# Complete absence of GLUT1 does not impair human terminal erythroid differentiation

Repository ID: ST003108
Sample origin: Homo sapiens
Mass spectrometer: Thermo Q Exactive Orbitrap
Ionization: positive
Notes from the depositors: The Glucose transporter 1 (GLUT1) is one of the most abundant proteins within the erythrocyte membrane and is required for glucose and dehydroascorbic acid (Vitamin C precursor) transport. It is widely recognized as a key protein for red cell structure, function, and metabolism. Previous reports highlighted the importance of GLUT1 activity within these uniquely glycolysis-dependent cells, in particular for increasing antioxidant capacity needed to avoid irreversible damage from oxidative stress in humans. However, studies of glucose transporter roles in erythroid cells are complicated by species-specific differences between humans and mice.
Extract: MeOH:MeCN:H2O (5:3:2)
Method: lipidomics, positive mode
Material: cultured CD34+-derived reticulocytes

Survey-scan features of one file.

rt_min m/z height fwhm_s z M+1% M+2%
0.13 310.2012 9.0e3 5 - - -
0.15 279.1479 8.6e3 7 - - -
0.15 144.0325 7.6e3 4 - - -
0.17 908.2410 1.4e4 7 - - -
0.17 177.0798 1.3e4 7 - - -
0.17 295.1904 9.9e3 7 - - -
0.17 285.2424 9.4e3 7 - - -
0.17 258.0021 8.5e3 7 - - -
0.36 283.0191 1.4e5 8 - - -
0.38 439.1879 9.7e4 15 - - -
0.38 360.9582 9.5e4 37 - - -
0.38 227.1155 9.4e4 5 - - -
0.40 299.1573 1.3e5 15 - - -
0.40 441.2245 1.2e5 15 - - -
0.40 304.9223 1.1e5 11 - - -
0.40 423.2138 9.1e4 15 - - -
0.40 152.0681 8.5e4 5 - - -
0.40 375.2139 7.3e4 10 - - -
0.40 272.0175 6.4e4 21 - - -
0.40 278.0573 5.3e4 6 - - -
0.42 261.1093 1.3e5 4 - - -
0.42 317.1722 1.1e5 5 - - -
0.42 415.1516 1.1e5 12 - - -
0.42 381.1673 6.9e4 9 - - -
0.42 130.0863 5.6e4 27 - - -
0.45 457.1985 1.1e5 15 - - -
0.45 235.1333 6.7e4 5 - - -
0.45 239.0959 6.1e4 12 - - -
0.47 131.1180 1.4e5 153 - - -
0.47 397.1410 1.4e5 15 - - -
0.47 564.9206 3.5e4 25 - - -
0.49 505.1988 8.8e4 19 - - -
0.49 320.1696 5.2e4 10 - - -
0.49 229.0473 4.8e4 40 - - -
0.49 467.2039 4.4e4 6 - - -
0.49 487.1879 3.1e4 8 - - -
0.51 451.2088 5.9e4 5 - - -
0.51 508.9893 5.9e4 26 - - -
0.51 499.2457 5.5e4 17 - - -
0.51 146.0812 4.4e4 73 - - -
0.53 239.1265 1.0e5 5 - - -
0.53 221.1173 5.7e4 9 - - -
0.53 313.0239 4.1e4 18 - - -
0.53 289.1620 2.9e4 17 - - -
0.53 526.9634 2.9e4 22 - - -
0.53 445.9582 2.8e4 6 - - -
0.53 135.0838 2.3e4 43 - - -
0.55 206.0275 5.9e4 35 - - -
0.55 158.1543 2.9e4 18 - - -
0.57 403.2931 1.4e5 5 - - -
0.57 419.2663 1.2e5 6 - - -
0.57 179.1067 1.0e5 5 - - -
0.57 222.0051 6.3e4 60 - - -
0.57 285.1057 6.2e4 8 - - -
0.57 228.9834 2.9e4 18 - - -
0.60 439.3642 9.2e4 5 - - -
0.60 335.2193 6.8e4 10 - - -
0.60 295.2266 6.4e4 9 - - -
0.60 318.2791 4.5e4 12 - - -
0.60 277.2160 4.1e4 9 - - -
0.60 170.0942 2.7e4 65 - - -
0.60 192.1595 2.5e4 43 - - -
0.62 868.5522 7.6e4 8 - - -
0.62 240.9755 2.4e4 56 - - -
0.62 288.2465 2.2e4 10 - - -
0.64 149.0597 1.4e5 5 - - -
0.64 383.1147 1.4e5 4 - - -
0.64 283.1902 1.3e5 4 - - -
0.64 223.1328 1.0e5 4 - - -
0.64 399.1446 9.8e4 4 - - -
0.64 424.2824 4.3e4 5 - - -
0.64 268.1040 3.2e4 146 - - -
0.64 248.9559 3.1e4 31 - - -
0.64 362.7589 2.5e4 12 - - -
0.64 157.0834 2.3e4 9 - - -
0.66 452.2185 5.1e4 5 - - -
0.66 233.1492 4.9e4 79 - - -
0.66 510.2720 3.6e4 5 - - -
0.66 219.1381 2.7e4 6 - - -
0.68 188.1757 1.2e5 42 - - -
0.68 263.1461 6.3e4 43 - - -
0.68 337.1043 3.8e4 13 - - -
0.68 282.9494 2.3e4 47 - - -
0.70 280.9544 6.5e4 48 - - -
0.70 258.2369 2.2e4 25 - - -
0.73 600.3931 1.5e5 10 - - -
0.73 146.1652 1.3e5 82 - - -
0.73 281.1382 1.3e5 4 - - -
0.73 215.1251 3.9e4 47 - - -
0.73 444.9603 2.7e4 20 - - -
0.73 445.9582 2.4e4 13 - - -
0.73 296.9282 2.3e4 34 - - -
0.75 362.9572 7.5e4 39 - - -
0.75 211.1691 6.2e4 5 - - -
0.75 193.1223 4.9e4 5 - - -
0.75 241.0360 4.7e4 72 - - -
0.75 364.9519 2.7e4 27 - - -
0.75 144.1020 1.9e4 46 - - -
0.75 372.1011 1.9e4 34 - - -
0.77 163.1113 1.0e5 4 - - -
0.77 281.9519 8.2e4 53 - - -
0.77 219.1737 7.0e4 6 - - -
0.77 417.2250 6.3e4 4 - - -
0.77 288.9920 6.2e4 40 - - -
0.77 378.9311 3.1e4 35 - - -
0.77 396.2500 2.7e4 13 - - -
0.77 452.9984 2.7e4 16 - - -
0.77 184.0456 2.6e4 63 - - -
0.77 243.2180 2.3e4 44 - - -
0.77 555.1759 2.3e4 16 - - -
0.77 1054.2970 2.1e4 55 - - -
0.77 370.9952 2.1e4 18 - - -
0.79 410.3261 9.3e4 4 - - -
0.79 180.1471 7.4e4 42 - - -
0.79 142.0350 5.5e4 76 - - -
0.79 433.1987 4.7e4 5 - - -
0.79 128.1071 4.1e4 142 - - -
0.79 169.1336 3.4e4 36 - - -
0.79 173.1285 3.1e4 116 - - -
0.79 317.2110 2.9e4 5 - - -
0.79 299.1103 2.2e4 29 - - -
0.79 321.1312 1.7e4 20 - - -
0.81 343.2955 1.2e5 4 - - -
0.81 769.5399 1.2e5 14 - - -
0.81 240.2321 5.5e4 4 - - -
0.81 343.1447 2.4e4 34 - - -
0.81 1056.2876 1.9e4 47 - - -
0.81 157.0835 1.8e4 21 - - -
0.81 181.0331 1.8e4 29 - - -
0.83 167.0485 5.3e4 73 - - -
0.83 166.0515 4.4e4 76 - - -
0.83 984.2321 2.8e4 107 - - -
0.86 289.1623 1.8e4 21 - - -
0.88 1176.2100 2.7e4 63 - - -
0.90 409.3425 1.3e5 5 - - -
0.90 431.3247 8.0e4 5 - - -
0.90 158.0126 4.7e4 89 - - -
0.90 293.2091 3.4e4 40 - - -
0.90 142.1227 1.6e4 29 - - -
0.92 318.3003 1.2e5 4 - - -
0.92 464.3584 9.0e4 7 - - -
0.92 441.2612 8.4e4 7 - - -
0.92 296.2561 7.5e4 5 - - -
0.92 987.2354 1.5e4 17 - - -
0.94 381.2611 1.3e5 7 - - -
0.94 397.2352 1.1e5 7 1 19 -
0.94 376.3058 1.1e5 7 - - -
0.94 425.2873 8.2e4 7 - - -
0.94 417.3323 7.1e4 5 - - -
0.94 461.3584 6.1e4 7 - - -
0.94 191.1795 4.9e4 7 - - -
0.94 179.0353 4.2e4 70 - - -
0.94 183.0616 3.9e4 78 - - -
0.94 770.5429 3.3e4 13 - - -
0.94 337.2350 3.1e4 5 - - -
0.94 341.2690 3.0e4 5 - - -
0.94 151.0966 2.1e4 5 - - -
0.94 376.2243 1.8e4 8 - - -
0.94 969.2054 1.6e4 23 - - -
0.96 320.2949 7.3e4 7 - - -
0.96 419.7748 2.1e4 5 - - -
0.99 370.2952 7.8e4 8 - - -
0.99 253.2162 3.1e4 72 - - -
0.99 157.0046 1.8e4 31 - - -
0.99 278.9562 1.6e4 13 - - -
1.01 270.3155 4.2e4 8 - - -
1.01 172.9757 3.3e4 76 - - -
1.01 241.0495 2.5e4 48 - - -
1.01 630.1932 2.3e4 33 - - -
1.01 1055.2973 2.2e4 36 - - -
1.01 202.1288 2.0e4 44 - - -
1.01 166.0545 1.7e4 27 - - -
1.03 352.2247 1.1e5 10 1 18 -
1.03 319.2264 7.3e4 6 - - -
1.03 222.0550 4.8e4 63 - - -
1.03 236.2373 4.2e4 10 - - -
1.03 206.0775 3.1e4 55 - - -
1.03 985.2346 2.9e4 107 - - -
1.03 178.1227 2.0e4 16 - - -
1.03 198.0311 1.6e4 18 - - -
1.03 240.0278 1.3e4 14 - - -
1.05 295.2269 8.0e4 10 - - -
1.05 235.0499 3.6e4 47 - - -
1.05 230.1752 1.7e4 27 - - -
1.05 222.0377 1.5e4 23 - - -
1.05 184.1697 1.4e4 16 - - -
1.05 459.2855 1.3e4 5 - - -
1.07 140.0019 1.3e5 99 - - -
1.07 279.2319 1.3e5 12 1 26 -
1.07 233.0543 8.7e4 47 - - -
1.07 199.0390 2.6e4 65 - - -
1.07 225.0721 1.7e4 31 - - -
1.09 156.1496 3.2e4 48 - - -
1.09 1116.2426 3.1e4 102 - - -
1.09 299.0617 3.1e4 10 - - -
1.09 235.2056 1.6e4 12 - - -
1.09 237.2215 1.5e4 10 - - -
1.12 241.0859 1.4e5 96 1 11 -
1.12 297.0825 7.7e4 6 - - -
1.12 252.2297 5.8e4 5 - - -
1.12 303.2319 5.3e4 8 - - -
1.12 244.2636 4.0e4 8 - - -
1.12 200.0230 3.7e4 89 - - -
1.12 227.1061 3.6e4 76 - - -
1.12 203.0764 1.9e4 59 - - -
1.12 268.0608 1.7e4 25 - - -
1.12 226.1803 1.5e4 8 - - -
1.12 141.0910 1.4e4 20 - - -
1.12 192.1383 1.3e4 18 - - -
1.12 209.1279 1.2e4 12 - - -
1.14 277.2163 8.7e4 10 - - -
1.14 170.2528 7.5e4 5 - - -
1.14 212.2373 5.4e4 5 - - -
1.14 365.1361 5.0e4 9 - - -
1.14 317.2088 3.8e4 9 - - -
1.14 696.4443 2.9e4 10 - - -
1.14 201.0023 2.9e4 74 - - -
1.14 338.2609 1.7e4 12 - - -
1.14 487.1879 1.6e4 21 - - -
1.14 229.1437 1.6e4 17 - - -
1.14 204.9937 1.3e4 9 - - -
1.16 186.0795 9.7e4 112 - - -
1.16 363.1565 2.3e4 42 - - -
1.16 299.2206 2.1e4 5 - - -
1.16 210.0077 1.7e4 9 - - -
1.16 251.1856 1.4e4 18 - - -
1.18 143.1543 3.1e4 46 - - -
1.18 354.2406 2.9e4 8 - - -
1.18 471.2146 2.0e4 23 - - -
1.20 161.0659 5.2e4 103 - - -
1.20 176.9831 4.5e4 98 - - -
1.20 704.2115 2.3e4 59 - - -
1.20 311.1851 1.4e4 12 - - -
1.22 360.2297 1.1e5 9 1 29 -
1.22 254.2478 9.9e4 5 - - -
1.22 422.2041 3.9e4 8 - - -
1.22 416.1965 2.9e4 7 - - -
1.22 1119.2411 2.0e4 40 - - -
1.22 174.0311 1.9e4 36 - - -
1.25 313.1434 1.4e5 40 1 21 -
1.25 335.1253 1.3e5 30 1 20 -
1.25 249.2050 9.9e4 38 - - -
1.25 221.1537 7.4e4 7 - - -
1.25 185.0821 6.8e4 106 - - -
1.25 290.2689 6.5e4 73 - - -
1.25 351.0993 5.4e4 33 - - -
1.25 241.0258 3.7e4 93 - - -
1.25 245.2264 2.3e4 25 - - -
1.25 341.1749 1.9e4 10 - - -
1.25 253.1802 1.7e4 27 - - -
1.27 274.2740 8.9e4 8 - - -
1.27 528.4109 5.9e4 5 - - -
1.27 366.2404 5.2e4 10 - - -
1.27 1178.2091 3.0e4 102 - - -
1.27 225.1849 1.9e4 22 - - -
1.27 139.0179 1.7e4 33 - - -
1.29 385.2737 9.5e4 9 - - -
1.29 297.2424 8.7e4 10 - - -
1.29 484.3845 6.8e4 5 - - -
1.29 281.2476 5.8e4 8 - - -
1.29 244.1030 4.8e4 81 - - -
1.29 223.0968 4.6e4 7 - - -
1.29 163.1481 4.3e4 7 - - -
1.29 265.1435 4.2e4 98 - - -
1.29 151.0966 4.0e4 5 - - -
1.29 337.2124 3.3e4 5 - - -
1.29 210.0842 2.9e4 16 - - -
1.29 159.9701 1.6e4 35 - - -
1.31 267.1720 1.2e5 5 - - -
1.31 440.3584 9.9e4 5 - - -
1.31 550.2778 5.9e4 14 - - -
1.31 246.1373 4.4e4 111 - - -
1.31 183.0099 3.9e4 99 - - -
1.31 228.2203 2.6e4 38 - - -
1.31 305.2473 2.4e4 17 - - -
1.31 217.0257 2.2e4 50 - - -
1.31 127.1231 2.1e4 26 - - -
1.31 233.0342 2.0e4 7 - - -
1.31 232.0367 2.0e4 26 - - -
1.31 181.0648 1.8e4 46 - - -
1.31 173.0961 1.7e4 12 - - -
1.31 360.2085 1.6e4 18 - - -
1.31 178.1227 1.5e4 16 - - -
1.33 396.3321 1.2e5 5 - - -
1.33 231.0387 4.7e4 61 - - -
1.33 177.0435 4.4e4 138 - - -
1.33 288.2534 4.3e4 48 - - -
1.33 249.0630 2.9e4 60 - - -
1.33 281.1739 2.9e4 18 - - -
1.33 185.1174 2.4e4 67 - - -
1.33 245.2336 2.0e4 39 - - -
1.33 165.0911 1.8e4 8 - - -
1.33 211.1692 1.7e4 25 - - -
1.36 539.2772 6.0e4 5 - - -
1.36 190.0121 4.3e4 63 - - -
1.36 250.0606 2.5e4 55 - - -
1.36 192.0074 2.2e4 34 - - -
1.36 244.2637 2.1e4 5 - - -
1.36 782.5510 2.0e4 7 - - -
1.38 515.2773 1.3e5 5 - - -
1.38 399.2505 1.2e5 7 - - -
1.38 754.4846 1.1e5 8 - - -
1.38 248.0652 6.0e4 50 - - -
1.38 457.3041 4.8e4 5 - - -
1.38 291.2532 4.3e4 5 - - -
1.38 313.2359 4.1e4 16 - - -
1.38 241.1224 2.0e4 27 - - -
1.38 279.1483 1.7e4 9 - - -
1.40 371.1627 1.2e5 4 - - -
1.40 235.1696 5.1e4 51 - - -
1.40 260.0806 3.1e4 97 - - -
1.40 233.1900 3.0e4 21 - - -
1.40 199.0755 2.5e4 70 - - -
1.40 227.1642 2.0e4 55 - - -
1.42 766.5306 1.3e5 5 - - -
1.42 280.2635 1.3e5 10 - - -
1.42 298.2741 8.9e4 7 - - -
1.42 810.5554 7.8e4 5 - - -
1.42 846.5482 5.8e4 9 1 41 -
1.42 344.2272 2.3e4 12 - - -
1.42 277.2162 2.2e4 9 - - -
1.42 692.2290 1.9e4 10 - - -
1.42 341.1745 1.7e4 9 - - -
1.44 535.3033 7.4e4 10 - - -
1.44 245.1411 3.7e4 96 - - -
1.44 175.9853 3.1e4 78 - - -
1.44 398.2660 2.5e4 5 - - -
1.44 676.2342 2.5e4 25 - - -
1.44 720.4103 2.0e4 10 - - -
1.44 413.2315 1.9e4 22 - - -
1.44 567.3447 1.9e4 8 - - -
1.46 424.2195 1.2e5 8 - - -
1.46 247.2419 8.9e4 8 - - -
1.46 418.2112 8.2e4 8 - - -
1.46 299.2581 7.6e4 12 - - -
1.46 321.2407 3.4e4 34 - - -
1.46 478.2808 1.5e4 9 - - -
1.49 494.3241 1.1e5 7 - - -
1.49 574.3162 7.5e4 13 1 43 -
1.49 440.1935 4.5e4 8 - - -
1.49 218.0700 2.9e4 95 - - -
1.49 399.2277 2.0e4 30 - - -
1.49 1179.2088 1.9e4 42 - - -
1.49 213.1849 1.8e4 38 - - -
1.51 272.2583 1.2e5 14 - - -
1.51 517.2928 4.8e4 8 - - -
1.51 372.1007 4.4e4 14 - - -
1.51 176.1394 3.3e4 91 - - -
1.51 263.2368 3.1e4 34 - - -
1.51 201.0628 2.9e4 116 - - -
1.51 430.2586 2.8e4 33 - - -
1.51 265.2162 2.0e4 67 - - -
1.51 220.0278 1.9e4 39 - - -
1.51 299.1643 1.8e4 20 - - -
1.53 351.3368 1.3e5 4 - - -
1.53 541.3514 1.2e5 7 - - -
1.53 341.1086 7.9e4 5 - - -
1.53 642.3422 5.5e4 14 - - -
1.53 157.9746 3.9e4 113 - - -
1.53 158.0489 3.0e4 103 - - -
1.53 185.0858 2.7e4 72 - - -
1.53 419.3151 2.6e4 37 - - -
1.53 986.2346 2.4e4 73 1 67 -
1.53 186.1489 1.9e4 44 - - -
1.53 169.1223 1.9e4 50 - - -
1.55 318.3002 3.2e4 26 - - -
1.55 192.1095 1.9e4 16 - - -
1.57 458.3473 1.4e5 5 - - -
1.57 688.5200 1.2e5 5 - - -
1.57 542.3216 1.1e5 5 - - -
1.57 524.2747 8.9e4 5 - - -
1.57 403.2310 6.5e4 4 - - -
1.57 240.2686 4.9e4 7 - - -
1.57 199.1693 3.8e4 68 - - -
1.57 578.3090 3.5e4 9 - - -
1.57 316.2846 2.8e4 16 - - -
1.57 241.1798 2.0e4 57 - - -
1.57 237.2213 1.8e4 9 - - -
1.57 264.1726 1.7e4 16 - - -
1.57 267.1955 1.7e4 42 - - -
1.57 209.1278 1.7e4 13 - - -
1.59 561.3188 1.2e5 12 - - -
1.59 280.2612 1.0e5 7 - - -
1.59 511.3033 9.4e4 7 - - -
1.59 404.2537 8.8e4 8 1 25 -
1.59 493.2930 7.5e4 5 - - -
1.59 394.2715 6.6e4 14 - - -
1.59 414.3212 6.4e4 5 - - -
1.59 372.3472 6.4e4 9 - - -
1.59 194.1177 4.1e4 129 - - -
1.59 674.2181 3.8e4 30 1 43 -
1.59 490.3164 3.3e4 31 - - -
1.59 266.2839 3.0e4 5 - - -
1.59 643.3451 2.1e4 9 - - -
1.59 309.2270 2.0e4 12 - - -
1.59 239.1280 1.8e4 25 - - -
1.59 139.1118 1.6e4 24 - - -
1.62 500.2794 1.1e5 4 - - -
1.62 508.3399 6.3e4 8 - - -
1.62 406.2715 6.3e4 10 - - -
